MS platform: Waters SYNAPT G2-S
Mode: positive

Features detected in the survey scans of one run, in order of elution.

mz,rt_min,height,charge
300.300,13.73,3.7e2,-
212.855,13.76,1.1e3,-
476.331,13.76,4.5e2,-
381.096,13.76,3.8e2,-
180.906,13.82,4.1e2,-
283.184,13.86,4.4e2,-
371.247,13.89,4.5e2,-
269.193,13.89,3.3e2,-
327.214,13.95,9.3e2,-
362.321,13.98,4.3e2,-
268.311,13.98,4.2e2,-
762.279,13.98,4.1e2,-
296.077,13.98,3.8e2,-
181.108,14.01,4.9e2,-
908.337,14.04,9.4e2,-
130.157,14.04,7.9e2,-
306.319,14.04,4.3e2,-
520.365,14.04,4.1e2,-
284.249,14.08,5.6e2,-
381.269,14.13,1.2e3,-
721.560,14.13,3.6e2,-
981.352,14.16,1.3e3,-
1129.395,14.16,3.6e2,-
612.225,14.23,6.3e2,-
371.244,14.23,3.6e2,-
536.197,14.26,8.0e2,-
687.258,14.26,3.3e2,-
318.292,14.35,5.6e2,-
110.069,14.35,3.5e2,-
761.283,14.38,9.6e2,-
1132.405,14.38,7.0e2,-
1059.376,14.38,4.1e2,-
564.393,14.42,5.3e2,-
139.049,14.42,4.8e2,-
796.795,14.48,5.9e2,-
775.679,14.48,4.0e2,-
921.806,14.48,3.4e2,-
829.731,14.51,6.6e2,1
197.131,14.51,4.9e2,-
241.278,14.51,4.8e2,-
782.779,14.51,3.9e2,-
805.715,14.51,3.7e2,-
789.700,14.57,1.3e3,-
536.202,14.57,7.4e2,-
921.790,14.57,3.9e2,-
409.300,14.57,3.5e2,-
790.693,14.60,7.5e2,-
733.591,14.60,4.3e2,-
338.356,14.60,3.6e2,-
870.762,14.63,3.7e2,-
523.507,14.67,5.0e2,-
847.769,14.70,1.9e3,-
856.756,14.70,3.9e2,-
306.319,14.70,3.5e2,-
895.777,14.70,3.3e2,1
859.781,14.73,2.8e3,-
832.753,14.73,2.0e3,1
710.249,14.79,6.0e2,-
825.832,14.79,4.6e2,-
875.794,14.82,7.7e2,-
